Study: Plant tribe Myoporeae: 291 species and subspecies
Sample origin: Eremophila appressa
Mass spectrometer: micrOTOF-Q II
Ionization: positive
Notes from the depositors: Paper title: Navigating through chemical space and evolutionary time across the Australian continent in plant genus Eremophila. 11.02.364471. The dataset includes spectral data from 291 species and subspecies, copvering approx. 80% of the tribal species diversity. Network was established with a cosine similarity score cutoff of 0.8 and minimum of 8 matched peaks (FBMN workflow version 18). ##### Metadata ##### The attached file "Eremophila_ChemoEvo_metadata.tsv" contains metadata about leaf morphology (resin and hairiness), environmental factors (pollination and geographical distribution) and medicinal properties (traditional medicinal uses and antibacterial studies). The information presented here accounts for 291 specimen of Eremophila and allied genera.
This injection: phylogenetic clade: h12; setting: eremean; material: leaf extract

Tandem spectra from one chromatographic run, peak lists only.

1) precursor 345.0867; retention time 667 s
| m/z | rel. int. |
|---|---|
| 329.0646 | 4 |
| 330.0738 | 100 |
| 331.0773 | 17 |

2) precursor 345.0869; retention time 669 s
| m/z | rel. int. |
|---|---|
| 329.0659 | 3 |
| 330.0733 | 100 |
| 331.0773 | 15 |

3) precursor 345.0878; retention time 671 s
| m/z | rel. int. |
|---|---|
| 329.0651 | 4 |
| 330.0730 | 100 |
| 331.0742 | 18 |

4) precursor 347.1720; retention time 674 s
| m/z | rel. int. |
|---|---|
| 93.0718 | 7 |
| 95.0830 | 4 |
| 129.0818 | 5 |
| 147.0789 | 6 |
| 175.1157 | 5 |
| 201.1283 | 5 |
| 231.1144 | 5 |
| 239.2357 | 5 |
| 255.1857 | 4 |
| 273.1903 | 5 |
| 285.1752 | 5 |
| 301.1545 | 5 |
| 303.1921 | 6 |
| 313.0588 | 7 |
| 316.0467 | 5 |
| 330.0703 | 95 |
| 331.0728 | 68 |
| 331.1788 | 6 |
| 332.0800 | 6 |
| 345.0962 | 100 |

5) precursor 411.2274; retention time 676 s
| m/z | rel. int. |
|---|---|
| 151.1121 | 28 |
| 159.1158 | 14 |
| 175.1075 | 8 |
| 189.0945 | 10 |
| 191.1090 | 8 |
| 203.1227 | 8 |
| 205.1190 | 9 |
| 215.1481 | 7 |
| 217.1210 | 11 |
| 219.1370 | 19 |
| 228.1914 | 7 |
| 241.1573 | 8 |
| 255.1726 | 25 |
| 258.1917 | 9 |
| 265.1491 | 7 |
| 273.1886 | 44 |
| 283.1702 | 40 |
| 284.1723 | 12 |
| 289.2132 | 10 |
| 291.1967 | 19 |
| 299.2035 | 9 |
| 301.1791 | 100 |
| 302.1808 | 24 |
| 319.1900 | 90 |
| 320.1980 | 11 |
| 320.2484 | 8 |
| 337.1977 | 24 |
| 338.2024 | 11 |

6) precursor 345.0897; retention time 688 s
| m/z | rel. int. |
|---|---|
| 95.0830 | 14 |
| 125.0938 | 11 |
| 175.1174 | 12 |
| 195.1402 | 10 |
| 199.1472 | 12 |
| 284.0725 | 19 |
| 284.1359 | 10 |
| 287.0522 | 25 |
| 295.0779 | 11 |
| 311.0576 | 19 |
| 312.0596 | 100 |
| 313.0841 | 13 |
| 329.0645 | 40 |
| 330.0727 | 98 |
| 331.0724 | 20 |

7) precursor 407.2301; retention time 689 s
| m/z | rel. int. |
|---|---|
| 81.0702 | 17 |
| 93.0687 | 10 |
| 147.0808 | 18 |
| 159.1189 | 12 |
| 171.1183 | 10 |
| 175.1109 | 11 |
| 185.0935 | 17 |
| 197.1221 | 12 |
| 203.1044 | 13 |
| 213.1611 | 9 |
| 227.1761 | 19 |
| 233.1536 | 10 |
| 237.1648 | 10 |
| 241.1762 | 12 |
| 255.1726 | 24 |
| 259.1617 | 10 |
| 271.1972 | 12 |
| 273.1837 | 42 |
| 274.1833 | 12 |
| 281.1939 | 10 |
| 283.1676 | 33 |
| 289.2198 | 9 |
| 291.1943 | 51 |
| 299.2068 | 17 |
| 301.1797 | 100 |
| 302.1875 | 13 |
| 317.2044 | 11 |
| 319.1904 | 17 |

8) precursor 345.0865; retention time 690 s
| m/z | rel. int. |
|---|---|
| 175.1037 | 14 |
| 219.1299 | 19 |
| 284.0775 | 18 |
| 287.0555 | 29 |
| 295.0606 | 16 |
| 311.0531 | 29 |
| 312.0654 | 100 |
| 325.0974 | 15 |
| 329.0588 | 42 |
| 330.0717 | 89 |
| 331.0827 | 31 |

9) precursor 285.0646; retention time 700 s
| m/z | rel. int. |
|---|---|
| 119.0494 | 17 |
| 145.1007 | 25 |
| 147.0411 | 69 |
| 151.8301 | 15 |
| 153.0155 | 24 |
| 167.0315 | 86 |
| 169.0987 | 13 |
| 183.1133 | 19 |
| 187.1116 | 15 |
| 197.1795 | 14 |
| 215.1983 | 15 |
| 227.1323 | 18 |
| 229.1188 | 16 |
| 242.0540 | 57 |
| 270.0512 | 100 |
| 271.0584 | 18 |
| 272.0601 | 14 |

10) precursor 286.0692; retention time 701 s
| m/z | rel. int. |
|---|---|
| 95.0863 | 4 |
| 105.0874 | 3 |
| 119.0481 | 5 |
| 123.0494 | 4 |
| 133.0648 | 11 |
| 147.0439 | 12 |
| 151.1448 | 3 |
| 153.0209 | 9 |
| 157.1058 | 4 |
| 161.0968 | 3 |
| 167.0348 | 10 |
| 173.0993 | 4 |
| 173.1614 | 4 |
| 187.1074 | 4 |
| 211.1442 | 4 |
| 239.2157 | 4 |
| 242.0584 | 47 |
| 243.0639 | 10 |
| 270.0519 | 100 |
| 271.0577 | 19 |
| 272.0572 | 6 |

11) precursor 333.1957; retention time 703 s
| m/z | rel. int. |
|---|---|
| 91.0551 | 17 |
| 95.0871 | 17 |
| 117.0702 | 17 |
| 119.0849 | 48 |
| 129.0695 | 20 |
| 131.0853 | 21 |
| 147.0802 | 100 |
| 149.0952 | 15 |
| 157.1010 | 20 |
| 159.0780 | 15 |
| 169.1001 | 17 |
| 171.1139 | 23 |
| 183.1200 | 17 |
| 187.1143 | 15 |
| 195.1181 | 30 |
| 199.1163 | 15 |
| 201.1256 | 17 |
| 213.1297 | 21 |
| 213.1618 | 17 |
| 251.1793 | 20 |
| 257.1889 | 16 |
| 267.1706 | 21 |
| 269.1856 | 29 |
| 285.1867 | 33 |
| 287.2000 | 25 |
| 297.1874 | 27 |
| 303.1947 | 15 |
| 315.1945 | 31 |

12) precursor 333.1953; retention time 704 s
| m/z | rel. int. |
|---|---|
| 91.0528 | 22 |
| 93.0686 | 15 |
| 95.0866 | 14 |
| 117.0716 | 18 |
| 119.0847 | 48 |
| 129.0739 | 16 |
| 131.0852 | 22 |
| 145.1040 | 15 |
| 147.0804 | 100 |
| 148.0831 | 18 |
| 157.0998 | 17 |
| 159.1166 | 16 |
| 169.0998 | 19 |
| 171.1165 | 25 |
| 183.1170 | 20 |
| 185.1312 | 22 |
| 187.1091 | 17 |
| 195.1184 | 24 |
| 209.1320 | 15 |
| 213.1272 | 19 |
| 223.1510 | 15 |
| 257.1862 | 18 |
| 267.1721 | 16 |
| 269.1876 | 25 |
| 285.1870 | 30 |
| 287.2018 | 24 |
| 297.1827 | 26 |
| 315.1963 | 24 |

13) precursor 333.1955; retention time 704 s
| m/z | rel. int. |
|---|---|
| 81.0714 | 12 |
| 91.0547 | 19 |
| 117.0682 | 26 |
| 119.0848 | 47 |
| 129.0702 | 16 |
| 131.0835 | 24 |
| 143.0872 | 13 |
| 145.0999 | 14 |
| 147.0804 | 100 |
| 148.0855 | 10 |
| 169.1013 | 16 |
| 171.1155 | 22 |
| 183.1143 | 20 |
| 185.1312 | 18 |
| 195.1171 | 12 |
| 201.1238 | 11 |
| 211.1095 | 10 |
| 213.1259 | 21 |
| 213.1566 | 12 |
| 223.1500 | 11 |
| 251.1800 | 13 |
| 257.1843 | 15 |
| 267.1714 | 15 |
| 269.1867 | 27 |
| 285.1849 | 34 |
| 287.1995 | 25 |
| 297.1809 | 25 |
| 315.1939 | 26 |

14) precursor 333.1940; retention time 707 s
| m/z | rel. int. |
|---|---|
| 81.0700 | 20 |
| 91.0525 | 30 |
| 117.0705 | 22 |
| 119.0848 | 46 |
| 131.0840 | 25 |
| 143.0857 | 14 |
| 147.0799 | 100 |
| 155.0851 | 13 |
| 157.1009 | 13 |
| 171.1195 | 27 |
| 173.0972 | 15 |
| 173.1312 | 13 |
| 183.1308 | 14 |
| 185.1315 | 23 |
| 187.1374 | 12 |
| 199.1159 | 14 |
| 201.1244 | 24 |
| 211.1484 | 16 |
| 213.1306 | 14 |
| 239.1845 | 13 |
| 241.1950 | 16 |
| 251.1789 | 14 |
| 257.1912 | 18 |
| 269.1864 | 29 |
| 285.1856 | 34 |
| 287.1988 | 27 |
| 297.1825 | 23 |
| 315.1982 | 30 |

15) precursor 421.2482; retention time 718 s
| m/z | rel. int. |
|---|---|
| 105.0735 | 8 |
| 145.0630 | 10 |
| 145.0941 | 11 |
| 147.0809 | 16 |
| 171.0783 | 8 |
| 185.0992 | 8 |
| 187.1094 | 9 |
| 199.1105 | 20 |
| 199.1486 | 10 |
| 227.1404 | 10 |
| 241.1905 | 8 |
| 269.1874 | 100 |
| 270.1928 | 14 |
| 279.1753 | 16 |
| 280.1721 | 9 |
| 285.1819 | 13 |
| 287.1990 | 23 |
| 287.2360 | 13 |
| 289.1710 | 8 |
| 297.1846 | 82 |
| 298.1858 | 18 |
| 299.1639 | 8 |
| 313.1836 | 9 |
| 315.1970 | 41 |
| 316.2017 | 10 |
| 335.1995 | 10 |
| 373.2325 | 18 |
| 374.2307 | 10 |

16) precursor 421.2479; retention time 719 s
| m/z | rel. int. |
|---|---|
| 117.0707 | 7 |
| 123.1123 | 7 |
| 131.0818 | 6 |
| 145.0653 | 16 |
| 153.1240 | 7 |
| 159.0750 | 6 |
| 163.0737 | 7 |
| 173.0951 | 11 |
| 185.0956 | 9 |
| 187.1135 | 8 |
| 189.1277 | 6 |
| 199.1119 | 19 |
| 201.1244 | 6 |
| 227.1491 | 8 |
| 241.1635 | 6 |
| 251.1799 | 14 |
| 269.1877 | 100 |
| 270.1935 | 19 |
| 279.1779 | 15 |
| 285.1851 | 7 |
| 287.1983 | 29 |
| 297.1842 | 63 |
| 298.1879 | 16 |
| 301.1790 | 6 |
| 315.1938 | 52 |
| 316.1937 | 9 |
| 333.2056 | 8 |
| 373.2373 | 7 |

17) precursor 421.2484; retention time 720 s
| m/z | rel. int. |
|---|---|
| 81.0687 | 9 |
| 95.0867 | 10 |
| 145.0654 | 18 |
| 147.0781 | 16 |
| 151.1111 | 12 |
| 159.0800 | 8 |
| 163.0764 | 14 |
| 173.0951 | 17 |
| 185.0951 | 7 |
| 187.1130 | 9 |
| 199.1125 | 30 |
| 213.1287 | 8 |
| 241.1943 | 10 |
| 251.1751 | 12 |
| 269.1901 | 100 |
| 270.1937 | 22 |
| 271.1701 | 7 |
| 279.1724 | 23 |
| 280.1743 | 7 |
| 287.2050 | 48 |
| 288.2072 | 11 |
| 297.1843 | 92 |
| 298.1908 | 15 |
| 315.1932 | 68 |
| 316.1970 | 15 |
| 333.2059 | 20 |
| 357.2487 | 10 |
| 373.2399 | 8 |

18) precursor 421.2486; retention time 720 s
| m/z | rel. int. |
|---|---|
| 71.0500 | 6 |
| 145.0642 | 21 |
| 147.0796 | 7 |
| 151.1115 | 11 |
| 159.0777 | 9 |
| 163.0739 | 13 |
| 173.1081 | 7 |
| 175.0750 | 7 |
| 187.1128 | 7 |
| 199.1133 | 19 |
| 201.1234 | 7 |
| 213.1265 | 14 |
| 227.1427 | 8 |
| 251.1829 | 8 |
| 259.2052 | 9 |
| 269.1899 | 100 |
| 270.1921 | 18 |
| 271.1690 | 7 |
| 279.1758 | 22 |
| 287.2006 | 59 |
| 288.2033 | 10 |
| 297.1861 | 70 |
| 298.1872 | 27 |
| 299.1611 | 10 |
| 315.1954 | 60 |
| 316.1985 | 13 |
| 333.2079 | 13 |
| 357.2424 | 7 |

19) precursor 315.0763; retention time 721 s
| m/z | rel. int. |
|---|---|
| 119.0866 | 5 |
| 131.0868 | 5 |
| 157.1012 | 4 |
| 171.1171 | 4 |
| 173.0985 | 3 |
| 185.0966 | 3 |
| 185.1342 | 3 |
| 199.1385 | 3 |
| 213.1243 | 3 |
| 269.1905 | 4 |
| 300.0650 | 100 |
| 301.0652 | 20 |
| 302.0697 | 3 |

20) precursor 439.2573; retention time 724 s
| m/z | rel. int. |
|---|---|
| 131.0870 | 9 |
| 145.1046 | 9 |
| 163.0717 | 13 |
| 165.0876 | 11 |
| 199.1550 | 13 |
| 201.1633 | 13 |
| 227.1779 | 12 |
| 245.1502 | 10 |
| 257.1484 | 9 |
| 259.1685 | 18 |
| 259.2052 | 11 |
| 269.1553 | 12 |
| 269.1900 | 33 |
| 271.1631 | 11 |
| 279.1798 | 17 |
| 287.1700 | 25 |
| 287.2010 | 37 |
| 288.2005 | 11 |
| 297.1813 | 41 |
| 298.1943 | 14 |
| 299.1702 | 13 |
| 305.2146 | 18 |
| 315.1940 | 100 |
| 316.2020 | 20 |
| 317.1938 | 8 |
| 333.2054 | 61 |
| 334.2087 | 9 |
| 357.2062 | 17 |

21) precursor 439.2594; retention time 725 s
| m/z | rel. int. |
|---|---|
| 145.1004 | 21 |
| 147.0834 | 18 |
| 151.1101 | 13 |
| 159.1183 | 13 |
| 161.0974 | 11 |
| 163.0707 | 10 |
| 171.1183 | 18 |
| 189.1250 | 12 |
| 199.1167 | 12 |
| 201.1632 | 10 |
| 213.1309 | 12 |
| 213.1640 | 11 |
| 251.1783 | 11 |
| 255.1683 | 13 |
| 259.1686 | 15 |
| 269.1929 | 36 |
| 271.1633 | 17 |
| 279.1762 | 12 |
| 287.2018 | 36 |
| 288.1957 | 14 |
| 297.1867 | 46 |
| 297.2503 | 11 |
| 298.1874 | 15 |
| 299.1789 | 13 |
| 315.1936 | 99 |
| 316.2019 | 33 |
| 333.2070 | 100 |
| 334.2095 | 24 |

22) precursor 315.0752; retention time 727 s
| m/z | rel. int. |
|---|---|
| 168.0046 | 5 |
| 300.0631 | 100 |
| 301.0656 | 14 |

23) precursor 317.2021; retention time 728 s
| m/z | rel. int. |
|---|---|
| 83.0857 | 4 |
| 93.0692 | 7 |
| 95.0835 | 4 |
| 105.0686 | 7 |
| 117.0684 | 4 |
| 119.0866 | 4 |
| 123.1103 | 5 |
| 131.0872 | 12 |
| 133.0977 | 12 |
| 143.0885 | 6 |
| 145.1006 | 9 |
| 147.1160 | 4 |
| 157.1013 | 4 |
| 159.1167 | 6 |
| 168.0048 | 10 |
| 171.1155 | 4 |
| 183.1153 | 5 |
| 185.1297 | 5 |
| 197.1320 | 5 |
| 199.1453 | 4 |
| 211.1529 | 5 |
| 253.2079 | 5 |
| 287.1994 | 6 |
| 299.1968 | 8 |
| 300.0634 | 100 |
| 301.0660 | 81 |
| 302.0707 | 10 |
| 315.0853 | 41 |

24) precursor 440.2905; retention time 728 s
| m/z | rel. int. |
|---|---|
| 81.0719 | 6 |
| 105.0692 | 7 |
| 117.0689 | 6 |
| 131.0888 | 12 |
| 149.0943 | 23 |
| 159.0800 | 7 |
| 169.1299 | 7 |
| 173.1318 | 9 |
| 259.1669 | 9 |
| 269.1906 | 20 |
| 270.1912 | 7 |
| 271.2054 | 9 |
| 279.1790 | 11 |
| 281.2001 | 13 |
| 282.1895 | 8 |
| 287.2035 | 43 |
| 288.1966 | 9 |
| 289.2148 | 11 |
| 297.1857 | 19 |
| 298.1908 | 8 |
| 299.1992 | 100 |
| 300.2027 | 23 |
| 301.1898 | 10 |
| 315.1931 | 41 |
| 316.2171 | 10 |
| 317.2097 | 55 |
| 318.2188 | 16 |
| 333.2109 | 27 |

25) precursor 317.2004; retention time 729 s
| m/z | rel. int. |
|---|---|
| 93.0705 | 16 |
| 95.0832 | 16 |
| 105.0694 | 13 |
| 119.0865 | 16 |
| 131.0842 | 29 |
| 133.1041 | 12 |
| 143.0846 | 16 |
| 145.0995 | 20 |
| 147.1149 | 21 |
| 157.1013 | 13 |
| 159.1166 | 25 |
| 168.0050 | 12 |
| 169.1020 | 11 |
| 171.1156 | 13 |
| 173.1296 | 12 |
| 183.1154 | 11 |
| 185.1297 | 15 |
| 187.1450 | 10 |
| 197.1304 | 16 |
| 211.1526 | 12 |
| 225.1599 | 15 |
| 271.2022 | 12 |
| 287.1997 | 11 |
| 299.1994 | 23 |
| 300.0631 | 100 |
| 301.0658 | 79 |
| 302.0705 | 14 |
| 315.0859 | 60 |

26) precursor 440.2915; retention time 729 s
| m/z | rel. int. |
|---|---|
| 115.0738 | 6 |
| 131.0862 | 17 |
| 149.0952 | 13 |
| 183.1151 | 11 |
| 187.1034 | 5 |
| 197.1302 | 6 |
| 201.1262 | 5 |
| 215.1424 | 8 |
| 227.1447 | 5 |
| 243.1362 | 4 |
| 253.1920 | 8 |
| 259.1766 | 8 |
| 269.1913 | 6 |
| 271.2046 | 15 |
| 281.1879 | 14 |
| 287.1992 | 40 |
| 288.2066 | 9 |
| 289.2167 | 9 |
| 297.1946 | 12 |
| 298.1877 | 5 |
| 299.2017 | 100 |
| 300.2040 | 31 |
| 301.1914 | 5 |
| 315.1971 | 20 |
| 317.2108 | 57 |
| 318.2161 | 10 |
| 333.2032 | 9 |
| 334.2020 | 4 |

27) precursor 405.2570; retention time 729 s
| m/z | rel. int. |
|---|---|
| 121.0970 | 9 |
| 131.0857 | 16 |
| 133.1010 | 9 |
| 145.1004 | 12 |
| 147.0806 | 13 |
| 147.1176 | 9 |
| 157.0979 | 9 |
| 159.1204 | 8 |
| 171.1140 | 11 |
| 173.0974 | 12 |
| 183.1159 | 16 |
| 185.1317 | 9 |
| 187.1100 | 11 |
| 197.1307 | 11 |
| 201.1240 | 10 |
| 211.1495 | 8 |
| 213.1562 | 8 |
| 243.1345 | 9 |
| 253.1941 | 20 |
| 271.2028 | 25 |
| 281.1902 | 24 |
| 282.1873 | 8 |
| 287.1986 | 30 |
| 289.2138 | 9 |
| 299.1974 | 100 |
| 300.2032 | 25 |
| 317.2076 | 35 |
| 318.2074 | 9 |

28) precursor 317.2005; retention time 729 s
| m/z | rel. int. |
|---|---|
| 81.0693 | 20 |
| 93.0718 | 26 |
| 95.0856 | 25 |
| 105.0703 | 37 |
| 107.0858 | 25 |
| 117.0732 | 13 |
| 119.0853 | 23 |
| 131.0853 | 33 |
| 133.0988 | 27 |
| 143.0856 | 14 |
| 145.1021 | 30 |
| 147.0816 | 14 |
| 157.1009 | 26 |
| 159.1166 | 26 |
| 169.1040 | 19 |
| 171.1124 | 15 |
| 173.1311 | 23 |
| 183.1152 | 24 |
| 185.1302 | 20 |
| 197.1341 | 26 |
| 201.1287 | 15 |
| 211.1483 | 21 |
| 271.2040 | 18 |
| 287.2025 | 24 |
| 299.2033 | 30 |
| 300.0615 | 100 |
| 301.0662 | 58 |
| 315.0890 | 55 |

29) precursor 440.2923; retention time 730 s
| m/z | rel. int. |
|---|---|
| 121.0991 | 5 |
| 131.0848 | 5 |
| 149.0974 | 13 |
| 163.0722 | 4 |
| 185.1319 | 3 |
| 187.1102 | 3 |
| 197.1308 | 5 |
| 201.1253 | 6 |
| 207.1351 | 4 |
| 225.1669 | 5 |
| 241.1599 | 3 |
| 243.2122 | 4 |
| 253.1929 | 5 |
| 271.2030 | 14 |
| 272.2082 | 5 |
| 281.1945 | 10 |
| 282.1935 | 4 |
| 287.2022 | 31 |
| 288.2043 | 10 |
| 289.2158 | 9 |
| 297.1846 | 4 |
| 299.2006 | 100 |
| 300.2053 | 21 |
| 315.1871 | 6 |
| 317.2117 | 51 |
| 318.2145 | 14 |
| 333.2024 | 4 |
| 333.2426 | 3 |

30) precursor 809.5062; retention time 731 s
| m/z | rel. int. |
|---|---|
| 281.1889 | 5 |
| 299.2011 | 100 |
| 300.2037 | 17 |
| 301.2087 | 3 |
| 317.2112 | 65 |
| 318.2141 | 12 |
| 387.2489 | 16 |
| 388.2584 | 4 |
| 405.2618 | 20 |
| 406.2686 | 9 |

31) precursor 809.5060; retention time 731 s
| m/z | rel. int. |
|---|---|
| 281.1890 | 5 |
| 299.1998 | 100 |
| 300.2041 | 16 |
| 301.2099 | 3 |
| 317.2110 | 63 |
| 318.2128 | 13 |
| 387.2510 | 13 |
| 388.2559 | 5 |
| 405.2642 | 23 |
| 406.2656 | 6 |

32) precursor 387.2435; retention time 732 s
| m/z | rel. int. |
|---|---|
| 71.0498 | 30 |
| 93.0698 | 14 |
| 95.0854 | 16 |
| 105.0717 | 13 |
| 119.0846 | 10 |
| 121.1045 | 13 |
| 123.1179 | 11 |
| 129.0700 | 43 |
| 131.0854 | 47 |
| 133.0997 | 18 |
| 143.0851 | 26 |
| 145.1040 | 18 |
| 157.1007 | 49 |
| 169.1023 | 16 |
| 171.1104 | 11 |
| 183.1160 | 14 |
| 197.1313 | 27 |
| 198.1352 | 10 |
| 199.1492 | 13 |
| 205.1176 | 10 |
| 225.1600 | 31 |
| 235.1375 | 13 |
| 243.1743 | 14 |
| 253.1581 | 12 |
| 253.1930 | 13 |
| 271.1663 | 16 |
| 299.1985 | 100 |
| 300.2056 | 20 |

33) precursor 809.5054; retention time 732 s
| m/z | rel. int. |
|---|---|
| 281.1932 | 4 |
| 299.1998 | 100 |
| 300.2036 | 18 |
| 301.2122 | 3 |
| 317.2108 | 71 |
| 318.2138 | 15 |
| 387.2506 | 15 |
| 388.2568 | 3 |
| 405.2627 | 22 |
| 406.2646 | 7 |

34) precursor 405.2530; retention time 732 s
| m/z | rel. int. |
|---|---|
| 119.0850 | 8 |
| 129.0681 | 7 |
| 133.1030 | 8 |
| 143.0839 | 11 |
| 145.1049 | 10 |
| 151.1125 | 7 |
| 159.1126 | 9 |
| 161.1306 | 9 |
| 173.1283 | 9 |
| 183.1146 | 15 |
| 185.1347 | 8 |
| 187.1145 | 10 |
| 197.1310 | 13 |
| 201.1274 | 11 |
| 225.1620 | 11 |
| 253.1987 | 22 |
| 259.1699 | 9 |
| 263.1812 | 11 |
| 271.2029 | 25 |
| 281.1918 | 29 |
| 282.1917 | 7 |
| 287.2006 | 40 |
| 288.2075 | 9 |
| 289.2152 | 7 |
| 299.2007 | 100 |
| 300.2040 | 21 |
| 317.2097 | 39 |
| 318.2042 | 9 |

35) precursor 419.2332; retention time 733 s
| m/z | rel. int. |
|---|---|
| 71.0489 | 6 |
| 95.0849 | 7 |
| 97.0643 | 7 |
| 115.0538 | 8 |
| 117.0680 | 30 |
| 133.0629 | 9 |
| 143.0466 | 9 |
| 153.1202 | 7 |
| 157.1018 | 9 |
| 161.0597 | 100 |
| 162.0638 | 12 |
| 187.0754 | 9 |
| 215.1088 | 9 |
| 229.1202 | 11 |
| 231.0915 | 6 |
| 257.1827 | 9 |
| 267.1737 | 10 |
| 277.1531 | 6 |
| 285.1812 | 18 |
| 287.2026 | 6 |
| 295.1717 | 22 |
| 303.1964 | 25 |
| 313.1865 | 28 |
| 314.1877 | 8 |
| 331.1895 | 47 |
| 332.1888 | 16 |
| 333.2026 | 6 |
| 349.1979 | 32 |

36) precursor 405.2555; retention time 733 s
| m/z | rel. int. |
|---|---|
| 81.0693 | 7 |
| 95.0852 | 6 |
| 119.0886 | 7 |
| 131.0811 | 9 |
| 133.1001 | 6 |
| 145.1003 | 9 |
| 147.0828 | 14 |
| 151.1100 | 9 |
| 159.1180 | 7 |
| 173.1288 | 6 |
| 185.1320 | 7 |
| 187.1129 | 10 |
| 197.1355 | 7 |
| 201.1242 | 9 |
| 215.1445 | 6 |
| 225.1697 | 7 |
| 243.1337 | 7 |
| 253.1942 | 17 |
| 263.1778 | 7 |
| 271.2008 | 26 |
| 272.2096 | 8 |
| 281.1890 | 27 |
| 287.1973 | 32 |
| 289.2197 | 8 |
| 299.2013 | 100 |
| 300.2002 | 15 |
| 317.2122 | 34 |
| 318.2115 | 9 |

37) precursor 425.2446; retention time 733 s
| m/z | rel. int. |
|---|---|
| 81.0675 | 7 |
| 123.0810 | 7 |
| 139.0751 | 8 |
| 149.0595 | 22 |
| 151.1085 | 18 |
| 159.1113 | 8 |
| 175.0771 | 8 |
| 185.0963 | 9 |
| 201.1293 | 8 |
| 203.1026 | 13 |
| 217.1233 | 7 |
| 219.1374 | 12 |
| 237.1636 | 8 |
| 245.1877 | 12 |
| 255.1702 | 27 |
| 259.1750 | 13 |
| 265.1627 | 9 |
| 273.1869 | 45 |
| 274.1917 | 11 |
| 283.1686 | 46 |
| 283.2184 | 10 |
| 291.1944 | 13 |
| 301.1794 | 100 |
| 302.1863 | 21 |
| 303.1794 | 7 |
| 319.1880 | 82 |
| 320.1949 | 17 |
| 337.1964 | 11 |

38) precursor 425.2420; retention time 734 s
| m/z | rel. int. |
|---|---|
| 95.0843 | 5 |
| 123.0798 | 5 |
| 149.0599 | 29 |
| 150.0615 | 6 |
| 151.0816 | 7 |
| 151.1080 | 22 |
| 152.0815 | 9 |
| 159.1158 | 6 |
| 189.0898 | 6 |
| 189.1168 | 6 |
| 199.1139 | 5 |
| 203.1047 | 9 |
| 217.1252 | 11 |
| 219.1373 | 9 |
| 255.1756 | 25 |
| 256.1831 | 9 |
| 265.1525 | 5 |
| 273.1847 | 47 |
| 274.1890 | 9 |
| 283.1670 | 43 |
| 284.1746 | 12 |
| 291.2034 | 15 |
| 301.1794 | 100 |
| 302.1835 | 26 |
| 303.1905 | 8 |
| 319.1937 | 73 |
| 320.1924 | 14 |
| 337.1972 | 26 |

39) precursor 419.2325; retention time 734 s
| m/z | rel. int. |
|---|---|
| 115.0513 | 9 |
| 117.0698 | 23 |
| 133.0613 | 15 |
| 143.0499 | 7 |
| 145.0988 | 5 |
| 153.1290 | 6 |
| 161.0598 | 100 |
| 162.0658 | 8 |
| 169.0961 | 6 |
| 211.1096 | 6 |
| 215.0986 | 6 |
| 229.1354 | 10 |
| 239.1041 | 8 |
| 249.1674 | 6 |
| 257.1873 | 7 |
| 267.1694 | 11 |
| 269.1932 | 6 |
| 285.1880 | 14 |
| 295.1705 | 14 |
| 297.1814 | 7 |
| 303.1930 | 16 |
| 313.1783 | 29 |
| 314.1815 | 8 |
| 315.1872 | 5 |
| 331.1965 | 43 |
| 332.1944 | 11 |
| 349.2025 | 24 |
| 350.2061 | 11 |

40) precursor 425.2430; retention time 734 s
| m/z | rel. int. |
|---|---|
| 71.0503 | 5 |
| 121.0641 | 4 |
| 149.0600 | 16 |
| 151.1138 | 12 |
| 153.1249 | 4 |
| 177.1221 | 4 |
| 189.0901 | 5 |
| 203.1054 | 7 |
| 217.1279 | 4 |
| 219.1420 | 9 |
| 237.1562 | 4 |
| 241.1606 | 4 |
| 255.1747 | 16 |
| 256.1737 | 4 |
| 259.1685 | 8 |
| 265.1593 | 6 |
| 273.1864 | 36 |
| 274.1985 | 4 |
| 283.1693 | 34 |
| 284.1721 | 8 |
| 289.1753 | 6 |
| 291.1968 | 9 |
| 301.1805 | 100 |
| 302.1820 | 25 |
| 319.1885 | 63 |
| 320.1949 | 17 |
| 337.1977 | 19 |
| 338.2149 | 5 |

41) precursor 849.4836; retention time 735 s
| m/z | rel. int. |
|---|---|
| 301.1789 | 18 |
| 302.1853 | 3 |
| 319.1902 | 26 |
| 320.1921 | 5 |
| 337.2003 | 8 |
| 389.2332 | 11 |
| 407.2419 | 100 |
| 408.2464 | 26 |
| 409.2394 | 3 |
| 425.2525 | 53 |
| 426.2516 | 13 |

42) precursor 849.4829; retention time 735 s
| m/z | rel. int. |
|---|---|
| 301.1797 | 18 |
| 319.1906 | 25 |
| 320.1960 | 4 |
| 337.2005 | 9 |
| 389.2313 | 11 |
| 407.2420 | 100 |
| 408.2455 | 24 |
| 409.2471 | 4 |
| 425.2521 | 48 |
| 426.2554 | 13 |

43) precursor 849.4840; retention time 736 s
| m/z | rel. int. |
|---|---|
| 301.1789 | 17 |
| 302.1834 | 4 |
| 319.1924 | 26 |
| 320.1950 | 5 |
| 337.2032 | 8 |
| 389.2326 | 11 |
| 407.2427 | 100 |
| 408.2456 | 23 |
| 425.2524 | 48 |
| 426.2575 | 12 |

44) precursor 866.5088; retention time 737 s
| m/z | rel. int. |
|---|---|
| 301.1826 | 4 |
| 319.2027 | 6 |
| 407.2412 | 47 |
| 408.2462 | 14 |
| 425.2530 | 88 |
| 426.2520 | 25 |
| 427.2581 | 3 |
| 442.2818 | 100 |
| 443.2831 | 29 |
| 444.2946 | 5 |

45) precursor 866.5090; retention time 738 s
| m/z | rel. int. |
|---|---|
| 301.1841 | 4 |
| 319.1891 | 6 |
| 407.2457 | 51 |
| 408.2394 | 14 |
| 425.2517 | 71 |
| 426.2559 | 17 |
| 427.2518 | 4 |
| 442.2791 | 100 |
| 443.2845 | 25 |
| 444.2866 | 5 |

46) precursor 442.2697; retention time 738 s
| m/z | rel. int. |
|---|---|
| 83.0474 | 4 |
| 149.0627 | 5 |
| 151.1129 | 6 |
| 153.1402 | 4 |
| 177.0998 | 4 |
| 217.1304 | 3 |
| 219.1435 | 7 |
| 245.1589 | 3 |
| 255.1738 | 9 |
| 261.1622 | 4 |
| 271.1638 | 4 |
| 273.1841 | 19 |
| 274.1888 | 5 |
| 283.1690 | 24 |
| 284.1742 | 5 |
| 291.1938 | 8 |
| 299.2036 | 4 |
| 301.1799 | 100 |
| 302.1841 | 24 |
| 305.1692 | 4 |
| 317.1770 | 6 |
| 318.1711 | 4 |
| 319.1884 | 65 |
| 320.1936 | 23 |
| 337.2027 | 29 |
| 338.2017 | 7 |
| 389.2302 | 9 |
| 391.2164 | 5 |

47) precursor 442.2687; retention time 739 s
| m/z | rel. int. |
|---|---|
| 145.1023 | 3 |
| 151.1104 | 7 |
| 153.1267 | 4 |
| 189.0899 | 4 |
| 201.1557 | 4 |
| 213.1644 | 4 |
| 255.1752 | 11 |
| 265.1545 | 4 |
| 273.1908 | 18 |
| 274.1820 | 3 |
| 283.1712 | 14 |
| 284.1708 | 6 |
| 291.1967 | 4 |
| 301.1796 | 100 |
| 302.1818 | 20 |
| 303.1858 | 5 |
| 317.1699 | 6 |
| 319.1908 | 47 |
| 319.3028 | 3 |
| 320.1950 | 15 |
| 321.2332 | 3 |
| 337.2028 | 23 |
| 338.1909 | 5 |
| 338.2458 | 3 |
| 389.2351 | 9 |

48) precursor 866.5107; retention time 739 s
| m/z | rel. int. |
|---|---|
| 301.1748 | 7 |
| 319.1961 | 5 |
| 337.1978 | 5 |
| 389.2287 | 4 |
| 407.2413 | 41 |
| 408.2447 | 13 |
| 425.2521 | 83 |
| 426.2551 | 26 |
| 427.2578 | 3 |
| 442.2794 | 100 |
| 443.2859 | 29 |
| 447.2293 | 3 |

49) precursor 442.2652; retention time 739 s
| m/z | rel. int. |
|---|---|
| 107.0978 | 4 |
| 137.1032 | 3 |
| 151.0763 | 5 |
| 151.1109 | 7 |
| 153.1482 | 4 |
| 203.1066 | 4 |
| 203.1397 | 3 |
| 219.1382 | 5 |
| 255.1728 | 17 |
| 273.1818 | 32 |
| 274.1810 | 6 |
| 283.1693 | 24 |
| 284.1815 | 6 |
| 289.1663 | 4 |
| 291.1900 | 8 |
| 299.1991 | 6 |
| 301.1779 | 100 |
| 302.1826 | 19 |
| 303.1831 | 4 |
| 307.1684 | 4 |
| 317.1735 | 13 |
| 319.1896 | 66 |
| 319.2820 | 6 |
| 320.1917 | 13 |
| 321.1909 | 4 |
| 337.1996 | 26 |
| 389.2274 | 7 |
| 407.2314 | 4 |

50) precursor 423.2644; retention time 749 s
| m/z | rel. int. |
|---|---|
| 95.0862 | 8 |
| 105.0684 | 8 |
| 119.0882 | 8 |
| 131.0826 | 7 |
| 147.0802 | 9 |
| 151.1110 | 7 |
| 175.1040 | 7 |
| 177.1207 | 8 |
| 187.1128 | 11 |
| 189.1305 | 8 |
| 201.1262 | 11 |
| 205.1223 | 8 |
| 253.1931 | 12 |
| 271.1737 | 9 |
| 271.2120 | 21 |
| 273.1820 | 11 |
| 281.1905 | 21 |
| 282.1954 | 8 |
| 283.1642 | 14 |
| 287.1978 | 36 |
| 289.2095 | 21 |
| 299.1996 | 100 |
| 300.2076 | 23 |
| 301.1853 | 17 |
| 305.2064 | 19 |
| 315.1914 | 8 |
| 317.2098 | 32 |
| 319.1935 | 15 |

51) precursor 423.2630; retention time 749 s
| m/z | rel. int. |
|---|---|
| 105.0752 | 7 |
| 157.1040 | 10 |
| 169.1051 | 9 |
| 173.1328 | 6 |
| 175.1032 | 8 |
| 183.1207 | 7 |
| 189.1215 | 9 |
| 201.1263 | 9 |
| 211.1653 | 7 |
| 213.1623 | 8 |
| 225.1642 | 11 |
| 241.1629 | 7 |
| 253.1977 | 16 |
| 269.1922 | 10 |
| 271.2111 | 21 |
| 273.1871 | 8 |
| 281.1884 | 26 |
| 287.1985 | 25 |
| 289.2098 | 13 |
| 289.2442 | 13 |
| 299.2011 | 100 |
| 300.2010 | 19 |
| 301.2029 | 13 |
| 305.2105 | 25 |
| 306.2177 | 10 |
| 317.2090 | 20 |
| 318.2098 | 9 |
| 319.2082 | 9 |
